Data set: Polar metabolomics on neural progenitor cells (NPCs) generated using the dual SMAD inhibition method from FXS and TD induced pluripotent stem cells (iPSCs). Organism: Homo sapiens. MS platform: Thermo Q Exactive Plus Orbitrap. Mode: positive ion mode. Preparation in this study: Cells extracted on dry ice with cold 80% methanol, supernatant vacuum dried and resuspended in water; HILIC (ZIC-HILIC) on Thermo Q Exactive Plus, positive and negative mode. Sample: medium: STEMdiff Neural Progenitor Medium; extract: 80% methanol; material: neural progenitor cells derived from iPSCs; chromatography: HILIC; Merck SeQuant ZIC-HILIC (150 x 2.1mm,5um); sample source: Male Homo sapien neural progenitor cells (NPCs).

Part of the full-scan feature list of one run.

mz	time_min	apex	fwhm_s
719.541	1.94	2.5e5	26
689.148	1.94	2.0e5	7
762.859	1.94	1.5e5	7
184.073	1.96	6.9e5	21
84.507	1.96	4.8e5	6
466.175	1.96	3.0e5	9
400.306	1.96	2.9e5	9
728.522	1.96	2.9e5	11
87.176	1.96	2.7e5	14
338.342	1.96	2.6e5	10
806.570	1.96	2.6e5	11
358.258	1.96	2.5e5	6
444.331	1.96	2.4e5	10
367.248	1.96	2.3e5	7
313.201	1.96	2.2e5	6
81.170	1.96	1.8e5	11
297.242	1.96	1.7e5	11
325.237	1.96	1.5e5	7
321.242	1.96	1.5e5	7
226.180	1.96	1.4e5	10
81.506	1.99	6.5e5	16
340.248	1.99	6.1e5	10
135.081	1.99	5.3e5	10
746.567	1.99	4.5e5	28
341.316	1.99	4.3e5	14
754.536	1.99	4.2e5	17
838.630	1.99	4.0e5	26
84.397	1.99	4.0e5	13
81.393	1.99	3.9e5	14
330.227	1.99	3.8e5	10
776.582	1.99	3.8e5	16
87.511	1.99	3.4e5	20
449.348	1.99	3.3e5	13
113.060	1.99	3.2e5	13
369.351	1.99	3.2e5	10
421.317	1.99	3.0e5	9
356.279	1.99	2.4e5	13
84.284	1.99	2.3e5	14
313.237	1.99	2.2e5	7
755.577	1.99	2.2e5	16
87.398	1.99	1.9e5	13
770.605	1.99	1.8e5	11
355.284	1.99	1.8e5	7
937.656	1.99	1.8e5	10
385.346	1.99	1.7e5	9
330.264	1.99	1.7e5	6
339.253	1.99	1.6e5	7
339.217	1.99	1.6e5	7
367.284	1.99	1.5e5	6
414.285	1.99	1.5e5	10
400.269	1.99	1.5e5	6
307.227	1.99	1.4e5	7
78.280	1.99	1.3e5	7
87.287	1.99	1.3e5	9
383.279	1.99	1.2e5	9
90.066	1.99	1.1e5	7
281.138	2.01	7.2e5	10
246.152	2.01	5.9e5	9
309.169	2.01	4.8e5	11
105.070	2.01	4.8e5	11
744.589	2.01	4.5e5	26
458.311	2.01	4.4e5	10
91.055	2.01	3.7e5	14
430.280	2.01	3.6e5	10
237.112	2.01	3.5e5	13
209.117	2.01	3.2e5	10
359.164	2.01	3.1e5	9
458.234	2.01	3.1e5	10
269.174	2.01	2.7e5	10
123.117	2.01	2.7e5	11
837.618	2.01	2.6e5	17
309.206	2.01	2.4e5	11
441.208	2.01	2.4e5	7
107.086	2.01	2.3e5	11
121.065	2.01	2.2e5	7
295.227	2.01	2.2e5	9
275.164	2.01	2.2e5	7
500.379	2.01	2.1e5	7
318.191	2.01	2.0e5	9
796.584	2.01	2.0e5	14
372.238	2.01	2.0e5	7
341.232	2.01	1.8e5	7
536.212	2.01	1.8e5	9
418.280	2.01	1.7e5	6
78.615	2.01	1.7e5	11
111.081	2.01	1.5e5	7
279.232	2.01	1.5e5	10
249.185	2.01	1.4e5	7
283.190	2.03	6.0e5	9
446.275	2.03	5.5e5	10
442.337	2.03	3.9e5	10
267.122	2.03	3.7e5	9
265.180	2.03	3.6e5	11
344.206	2.03	3.4e5	10
109.101	2.03	3.3e5	21
383.243	2.03	3.2e5	10
299.185	2.03	3.2e5	7
118.065	2.03	2.5e5	14
253.180	2.03	2.4e5	9
325.201	2.03	2.0e5	11
